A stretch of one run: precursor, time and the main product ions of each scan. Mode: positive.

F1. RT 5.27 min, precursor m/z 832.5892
#mass/charge	INTENSITY
353.246	825
355.262	376
371.256	999
372.260	284
373.271	788
389.266	936
390.268	256
407.276	996
424.302	476
429.258	755

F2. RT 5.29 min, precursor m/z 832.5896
#mass/charge	INTENSITY
353.247	630
355.260	435
371.256	959
373.271	815
389.267	759
391.281	482
407.278	999
408.276	315
424.304	380
429.262	942

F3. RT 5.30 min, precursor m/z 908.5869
#mass/charge	INTENSITY
86.102	95
277.098	71
355.254	157
431.237	72
464.278	999
465.285	348
466.286	124
482.286	376
483.295	88
500.306	347

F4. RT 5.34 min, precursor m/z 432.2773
#mass/charge	INTENSITY
83.094	441
121.076	517
129.073	624
147.122	999
149.095	649
159.117	527
185.103	457
303.073	507
325.245	446
432.281	847

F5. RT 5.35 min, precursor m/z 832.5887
#mass/charge	INTENSITY
355.260	217
356.264	44
371.256	42
373.271	999
374.275	210
391.283	133
407.276	32
424.307	28
426.319	257
427.324	55

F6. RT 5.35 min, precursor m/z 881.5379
#mass/charge	INTENSITY
177.059	169
178.055	77
355.264	271
356.267	114
357.281	161
358.276	72
373.272	999
374.278	242
375.295	81
474.392	78

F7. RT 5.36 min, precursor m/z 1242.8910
#mass/charge	INTENSITY
373.272	263
374.272	112
426.319	999
427.322	250
799.570	60
817.582	812
818.585	451
819.590	103
834.609	321
835.610	145

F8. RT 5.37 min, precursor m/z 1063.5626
#mass/charge	INTENSITY
281.166	44
355.259	48
374.278	49
431.304	37
487.426	38
637.376	42
655.167	63
655.279	999
656.278	393
657.275	134

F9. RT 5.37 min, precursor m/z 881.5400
#mass/charge	INTENSITY
177.053	99
355.260	999
356.265	203
357.269	98
373.273	942
374.274	151
453.333	132
470.340	404
471.286	96
471.340	148

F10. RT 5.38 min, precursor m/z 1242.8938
#mass/charge	INTENSITY
373.272	91
426.319	627
427.322	164
817.581	999
818.585	524
819.586	138
834.608	608
835.610	308
836.613	85
839.563	49

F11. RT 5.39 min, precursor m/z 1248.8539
#mass/charge	INTENSITY
426.318	430
427.323	398
431.274	378
817.581	205
818.584	548
819.588	468
835.612	256
836.614	232
839.563	999
840.567	550

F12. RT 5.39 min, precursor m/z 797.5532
#mass/charge	INTENSITY
245.155	48
337.251	33
353.241	41
355.260	999
356.265	234
367.330	37
371.255	45
373.272	645
374.275	160
389.266	71

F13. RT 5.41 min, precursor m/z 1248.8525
#mass/charge	INTENSITY
426.319	520
427.323	406
428.327	176
431.275	469
817.580	201
818.586	498
819.589	385
836.612	203
839.563	999
840.568	516

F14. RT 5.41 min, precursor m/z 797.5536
#mass/charge	INTENSITY
353.244	58
355.261	999
356.264	258
367.333	41
371.259	49
373.272	589
374.275	152
385.337	62
389.265	99
391.282	62

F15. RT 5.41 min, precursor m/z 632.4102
#mass/charge	INTENSITY
241.199	53
320.250	63
337.262	85
355.259	999
356.266	283
371.258	59
373.271	411
374.276	44
465.256	117
483.248	56

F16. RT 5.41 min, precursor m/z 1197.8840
#mass/charge	INTENSITY
373.280	69
381.309	999
382.312	149
383.243	105
385.337	206
426.318	66
789.594	64
817.578	59
818.583	54
839.565	63

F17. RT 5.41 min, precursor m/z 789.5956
#mass/charge	INTENSITY
325.235	212
343.243	171
355.259	255
363.296	735
373.270	233
381.308	908
382.312	319
383.238	999
384.240	132
385.339	201

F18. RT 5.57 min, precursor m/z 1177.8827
#mass/charge	INTENSITY
357.277	999
358.280	260
359.284	31
375.288	163
376.290	38
785.592	43
786.588	23

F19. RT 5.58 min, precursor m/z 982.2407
#mass/charge	INTENSITY
161.138	36
357.277	999
358.285	288
359.286	59
373.275	31
375.289	301
376.289	104
594.241	88
785.595	151
786.607	42

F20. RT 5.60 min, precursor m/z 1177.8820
#mass/charge	INTENSITY
357.221	20
357.276	999
358.278	208
359.283	28
375.288	206
376.294	29
786.594	23

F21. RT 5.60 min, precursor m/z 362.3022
#mass/charge	INTENSITY
91.059	999
108.091	74
109.105	70
135.119	74
155.083	66
213.125	62
270.241	835
271.246	86
272.246	107
362.302	542

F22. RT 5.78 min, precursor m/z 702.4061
#mass/charge	INTENSITY
116.073	49
184.077	120
229.150	67
287.171	61
333.179	999
334.179	171
337.236	71
446.270	78
474.255	78
475.260	48

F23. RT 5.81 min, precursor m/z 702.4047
#mass/charge	INTENSITY
151.081	129
184.075	430
229.156	169
279.228	104
315.161	82
333.178	999
334.183	273
335.186	86
337.237	144
357.269	87

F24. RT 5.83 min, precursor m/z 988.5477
#mass/charge	INTENSITY
208.060	277
462.264	796
463.259	113
478.264	154
480.273	676
481.275	203
496.271	170
498.286	999
499.296	286
596.258	164

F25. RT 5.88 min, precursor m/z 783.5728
#mass/charge	INTENSITY
184.074	380
309.257	394
337.253	106
355.258	705
356.265	159
357.275	342
373.272	999
374.277	245
391.283	442
392.286	136

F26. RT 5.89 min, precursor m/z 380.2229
#mass/charge	INTENSITY
81.074	72
135.081	75
151.077	999
152.083	53
172.128	69
191.109	186
192.111	92
215.102	104
231.128	65
257.144	53

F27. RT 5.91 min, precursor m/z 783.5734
#mass/charge	INTENSITY
184.074	999
309.258	176
355.260	322
356.266	153
357.279	344
373.273	599
374.276	106
375.284	112
392.283	146
468.304	145

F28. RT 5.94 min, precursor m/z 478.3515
#mass/charge	INTENSITY
133.105	292
147.121	166
149.096	257
151.078	776
175.115	162
184.076	999
189.130	268
191.107	894
205.121	145
206.101	154

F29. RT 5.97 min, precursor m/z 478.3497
#mass/charge	INTENSITY
104.112	232
107.090	132
149.099	322
151.079	589
184.074	999
189.129	213
191.109	504
192.114	219
201.160	141
205.124	148

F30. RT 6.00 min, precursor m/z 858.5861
#mass/charge	INTENSITY
104.112	83
184.075	113
437.191	105
438.192	28
445.293	34
450.293	41
468.306	999
469.309	195
470.312	46
490.296	45

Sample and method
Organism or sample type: Mus musculus
Acquired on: maXis 4G
Preparation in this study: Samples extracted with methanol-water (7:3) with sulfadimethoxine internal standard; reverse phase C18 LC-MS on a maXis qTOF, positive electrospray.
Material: colon
Treatment: taurocholic acid gavage
Extract: methanol-water (7:3)
Title: Bile acids gavage experiment
